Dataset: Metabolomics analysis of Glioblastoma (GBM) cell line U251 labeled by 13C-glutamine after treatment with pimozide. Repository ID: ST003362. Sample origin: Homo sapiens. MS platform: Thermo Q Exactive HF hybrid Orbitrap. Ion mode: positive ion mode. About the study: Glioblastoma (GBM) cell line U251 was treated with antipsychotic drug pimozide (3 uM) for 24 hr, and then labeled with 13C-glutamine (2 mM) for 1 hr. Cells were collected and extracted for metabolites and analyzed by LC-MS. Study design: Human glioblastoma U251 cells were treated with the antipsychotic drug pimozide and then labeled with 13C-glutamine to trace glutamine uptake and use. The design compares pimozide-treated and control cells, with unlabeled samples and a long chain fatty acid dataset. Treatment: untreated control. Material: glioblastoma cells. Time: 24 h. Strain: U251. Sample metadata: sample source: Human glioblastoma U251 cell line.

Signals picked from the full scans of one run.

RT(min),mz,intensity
2.03,132.065,1.8e5
2.06,130.159,6.7e5
2.06,84.081,4.1e5
2.08,217.104,3.6e5
2.08,212.149,2.3e5
2.10,310.140,1.5e5
2.13,272.185,1.4e5
2.13,255.159,1.4e5
2.13,79.021,7.0e5
2.13,160.133,2.4e5
2.13,339.227,4.5e5
2.14,361.208,1.9e5
2.15,167.092,4.5e5
2.15,144.065,2.3e5
2.16,195.099,6.6e5
2.16,109.101,4.3e5
2.16,155.106,2.4e5
2.16,430.388,1.4e5
2.16,173.117,1.9e5
2.19,402.357,3.3e5
2.19,251.125,3.3e5
2.19,329.157,1.5e5
2.19,181.083,3.5e5
2.19,215.128,2.1e5
2.19,95.085,2.6e5
2.19,235.094,3.0e5
2.19,107.049,2.8e5
2.19,211.132,1.8e5
2.19,210.089,1.8e5
2.19,246.169,1.5e5
2.19,241.068,2.3e5
2.20,197.117,2.9e5
2.20,253.083,1.7e5
2.20,237.109,5.2e5
2.20,511.223,2.0e5
2.20,232.154,1.9e5
2.20,179.106,1.7e5
2.20,201.112,3.6e5
2.20,189.052,1.8e5
2.20,137.096,1.7e5
2.20,168.123,7.9e5
2.20,183.101,6.0e5
2.20,239.068,3.0e5
2.20,245.078,2.8e5
2.20,165.091,2.6e5
2.20,239.089,2.2e5
2.20,279.120,2.1e5
2.20,227.175,2.0e5
2.20,167.068,1.7e5
2.21,218.138,3.1e5
2.21,274.164,1.7e5
2.21,187.096,3.9e5
2.21,359.167,2.0e5
2.21,188.074,1.8e5
2.21,181.026,9.9e5
2.21,198.052,4.2e5
2.21,225.052,4.1e5
2.21,260.149,1.8e5
2.21,203.008,1.7e5
2.21,354.212,1.7e5
2.21,272.222,3.8e5
2.21,141.091,3.2e5
2.21,294.204,1.7e5
2.21,254.211,1.5e5
2.21,225.111,1.5e5
2.22,403.193,2.8e5
2.22,195.062,2.1e5
2.22,128.107,1.7e5
2.22,258.206,1.5e5
2.23,125.071,3.4e5
2.23,147.055,2.3e5
2.23,190.107,2.3e5
2.23,345.151,3.3e5
2.23,361.125,2.3e5
2.23,124.087,1.8e5
2.23,340.196,1.6e5
2.24,104.053,3.5e5
2.25,188.128,2.3e5
2.25,158.117,1.8e5
2.26,74.096,3.2e5
2.26,302.243,1.6e5
2.26,359.253,1.5e5
2.26,180.174,3.0e5
2.26,393.241,5.0e5
2.26,198.185,4.8e5
2.26,275.232,4.7e5
2.26,509.355,3.4e5
2.26,208.169,1.4e5
2.29,195.062,2.8e5
2.29,155.070,1.5e5
2.30,173.985,2.3e5
2.31,243.087,3.3e5
2.31,244.092,4.9e5
2.32,186.034,1.9e5
2.32,112.050,4.7e5
2.34,160.075,3.2e5
2.34,148.023,2.9e5
2.35,155.974,7.2e5
2.35,206.129,2.6e5
2.35,147.030,3.3e5
2.36,100.021,3.2e5
2.37,203.223,2.4e5
2.37,374.036,2.3e5
2.40,124.097,3.7e5
2.40,107.070,2.9e5
2.41,268.131,5.6e5
2.41,184.169,1.6e5
2.43,102.128,7.4e5
2.43,170.154,3.1e5
2.43,254.115,6.1e5
2.43,88.112,2.1e5
2.43,247.201,1.5e5
2.43,152.143,2.2e5
2.44,158.154,2.7e5
2.44,244.154,1.9e5
2.45,89.071,1.5e5
2.46,332.067,2.2e5
2.46,217.107,3.5e5
2.46,235.117,1.8e5
2.46,273.074,1.6e5
2.47,252.144,1.6e5
2.48,346.046,8.0e5
2.48,352.054,6.3e5
2.48,311.102,3.8e5
2.48,615.172,2.5e5
2.48,179.048,2.1e5
2.48,637.155,2.0e5
2.48,258.278,2.2e5
2.48,123.099,1.7e5
2.49,357.071,1.6e5
2.49,152.070,7.2e5
2.49,331.075,6.4e5
2.50,84.081,4.5e5
2.50,315.102,3.9e5
2.50,312.104,3.3e5
2.50,351.062,1.9e5
2.50,74.060,4.0e5
2.50,234.161,4.9e5
2.53,157.080,2.6e5
2.53,141.958,3.4e5
2.54,138.066,3.1e5
2.54,224.128,4.1e5
2.54,202.144,2.1e5
2.54,184.133,3.4e5
2.56,69.045,4.6e5
2.56,108.081,3.1e5
2.56,88.112,1.5e5
2.60,168.065,6.5e5
2.60,258.170,1.9e5
2.60,182.985,2.9e5
2.64,159.969,1.5e5
2.65,230.247,1.9e5
2.68,344.090,1.1e6
2.68,219.097,3.5e5
2.69,241.079,4.4e5
2.72,80.948,1.5e5
2.82,130.050,4.6e5
2.82,213.073,1.9e5
2.82,262.128,4.1e5
2.83,157.097,2.4e5
2.83,190.071,6.2e5
2.84,212.053,7.9e5
2.87,97.039,3.1e5
2.93,274.274,1.8e5
2.94,84.081,3.5e5
3.02,188.128,8.3e5
3.03,210.110,1.1e6
3.03,226.084,1.9e5
3.03,124.112,1.6e5
3.03,142.122,3.2e5
3.05,242.642,2.5e5
3.10,584.088,1.6e5
3.17,202.180,2.4e5
3.22,61.040,1.9e5
3.22,218.138,2.5e5
3.39,608.088,6.6e5
3.40,609.091,1.5e5
3.41,630.068,1.9e5
3.44,204.063,3.5e5
3.44,220.037,2.1e5
3.44,226.045,2.9e5
3.44,61.040,1.5e5
3.44,87.100,1.0e6
3.45,69.070,5.4e5
3.45,222.112,2.1e5
3.45,184.073,1.5e5
3.46,134.106,3.3e5
3.47,550.411,2.3e5
3.47,176.066,1.4e5
3.47,344.090,8.6e5
3.47,95.049,4.9e5
3.47,258.109,2.1e5
3.47,91.054,5.8e5
3.47,121.064,1.9e5
3.47,321.165,1.5e5
3.48,453.171,5.7e5
3.50,503.151,6.6e5
3.50,74.060,3.8e5
3.50,181.026,1.5e5
3.51,366.040,4.5e5
3.51,388.022,2.2e5
3.53,360.032,4.9e5
3.53,304.066,3.9e5
3.53,228.027,1.5e5
3.54,665.127,2.1e5
3.55,132.066,1.4e5
3.56,69.045,5.0e5
3.58,212.053,7.2e5
3.58,130.050,3.2e5
3.58,190.071,4.5e5
3.58,221.092,2.1e5
3.67,61.040,1.7e5
3.68,138.066,4.0e5
3.73,152.070,9.6e5
3.74,134.060,1.9e5
3.77,69.045,4.3e5
3.77,248.149,1.8e5
3.78,74.060,3.5e5
3.79,305.097,2.9e5
3.80,133.099,4.2e5
3.80,550.411,1.7e5
3.81,80.948,1.4e5
3.82,191.164,4.3e5
3.82,176.065,3.6e5
3.82,432.235,2.0e5
3.84,419.315,4.2e5
3.91,262.128,5.0e5
3.91,69.070,4.5e5
3.91,144.982,3.0e5
3.94,332.188,5.1e5
3.96,61.028,5.9e5
3.97,185.165,4.7e5
3.98,351.113,2.2e5
4.01,354.133,1.1e6
4.01,69.045,4.4e5
4.01,74.060,3.4e5
4.01,188.128,3.0e5
4.01,319.222,1.9e5
4.01,210.110,2.1e5
4.01,146.980,1.4e5
4.04,69.045,4.5e5
4.09,405.207,1.5e5
4.11,260.167,2.1e5
4.11,61.028,9.0e5
4.14,175.086,6.8e5
4.14,312.099,1.6e5
4.15,119.049,9.5e5
4.15,226.045,2.2e5
4.15,147.044,9.1e5
4.15,166.058,5.0e5
4.16,310.590,1.4e5
4.17,139.050,2.4e5
4.17,121.039,2.1e5
4.17,91.054,5.4e5
4.18,95.049,4.2e5
4.19,184.086,2.9e5
4.19,392.227,4.5e5
4.19,133.099,3.2e5
4.19,494.295,1.8e5
4.19,420.258,1.7e5
4.19,480.279,1.5e5
4.19,510.290,1.5e5
4.19,448.253,1.5e5
4.20,454.264,6.2e5
4.20,137.079,4.2e5
4.20,197.000,3.8e5
4.20,635.139,3.5e5
4.20,450.269,2.7e5
4.20,436.253,2.1e5
4.20,404.227,1.6e5
4.20,124.047,1.4e5
4.20,618.173,7.0e5
4.20,614.159,4.1e5
4.20,438.268,3.8e5
4.20,204.063,1.9e5
4.20,640.155,1.7e5
4.21,394.242,2.4e5
4.21,318.172,2.2e5
4.22,380.227,4.0e5
4.22,406.242,2.2e5
4.22,468.279,2.3e5
4.22,376.232,1.8e5
4.22,121.064,1.7e5
4.22,619.175,1.6e5
4.22,316.284,1.4e5
4.22,310.092,2.6e5
4.22,512.306,2.6e5
4.22,186.034,2.4e5
4.22,524.306,2.0e5
4.22,302.214,1.5e5
4.22,478.263,1.5e5
4.23,466.264,5.1e5
4.23,430.388,1.7e5
4.23,362.216,1.5e5
4.24,402.357,2.0e5
4.24,174.022,2.9e5
4.25,248.148,1.9e5
4.26,288.198,1.6e5
4.26,304.157,1.5e5
4.27,184.133,1.5e5
4.28,116.143,2.6e5
4.28,260.185,2.1e5
4.28,286.310,1.7e5
4.29,258.279,7.0e5
4.29,128.107,6.4e5
4.29,222.148,1.4e5
4.29,330.336,1.8e5
4.30,236.167,9.3e5
4.30,302.305,4.5e5
4.30,462.234,4.0e5
4.30,272.258,3.3e5
4.31,307.121,1.8e5
4.31,146.154,1.9e5
4.31,332.188,3.9e5
4.32,528.301,1.7e5
4.32,246.242,3.5e5
4.32,308.089,1.8e5
4.33,221.148,9.0e5
4.33,103.131,3.6e5
4.33,74.167,1.7e5
4.34,232.136,5.3e5
4.34,260.167,2.3e5
4.34,253.191,1.5e5
4.36,218.211,1.4e5
4.37,210.110,1.8e5
4.37,170.117,3.8e5
4.37,318.173,1.5e5
4.38,86.060,1.4e5
4.42,290.141,2.2e5
4.43,218.121,2.5e5
4.44,267.120,1.5e5
4.44,239.175,2.5e5
4.44,369.187,1.4e5
4.46,343.172,1.4e5
4.46,232.136,3.2e5
4.46,360.032,3.1e5
4.46,202.180,3.0e5
4.46,282.119,3.0e5
4.46,214.050,2.4e5
4.47,174.058,1.5e5
4.47,144.065,5.2e5
4.47,150.058,1.8e5
4.48,60.081,2.8e5
4.48,84.081,4.5e5
4.48,304.065,3.9e5
4.48,329.156,3.9e5
4.48,366.039,3.0e5
4.48,453.171,2.2e5
4.48,385.183,1.8e5
4.48,62.032,1.7e5
4.48,403.194,2.4e5
4.48,477.231,1.9e5
4.48,435.161,1.9e5
4.48,665.125,1.7e5
4.48,431.189,1.6e5
4.49,60.081,2.9e5
4.49,205.126,1.9e5
4.49,361.125,2.4e5
4.49,341.156,1.8e5
4.49,143.118,8.9e5
4.50,105.104,7.8e5
4.50,345.151,3.8e5
4.51,148.023,1.1e6
4.51,357.151,2.1e5
4.53,373.124,1.6e5
4.54,269.136,1.7e5
4.54,118.122,1.4e5
4.54,120.102,1.6e5
4.56,88.112,1.0e6
4.56,809.583,1.8e5
4.57,784.580,6.0e5
4.57,810.595,2.6e5
4.57,304.175,1.8e5
4.57,117.102,1.4e5
4.58,808.580,3.3e5
4.58,428.248,2.2e5
4.58,746.603,1.6e5
4.58,214.987,1.5e5
4.58,366.211,2.3e5
4.58,782.564,3.9e5
4.59,62.032,1.7e5
4.59,440.248,1.5e5
4.59,220.081,2.0e5
4.60,756.548,3.8e5
4.60,718.573,2.3e5
4.60,772.578,1.9e5
4.60,780.547,1.8e5
4.60,789.611,1.5e5
4.60,336.201,4.4e5
4.61,156.065,2.0e5
4.61,86.096,8.6e5
4.62,730.535,8.0e5
4.62,746.560,2.5e5
4.62,754.531,1.8e5
4.62,348.200,1.6e5
4.63,354.211,2.7e5
4.63,203.048,1.8e5
4.63,247.166,1.7e5
4.63,704.518,4.8e5
4.64,345.129,1.6e5
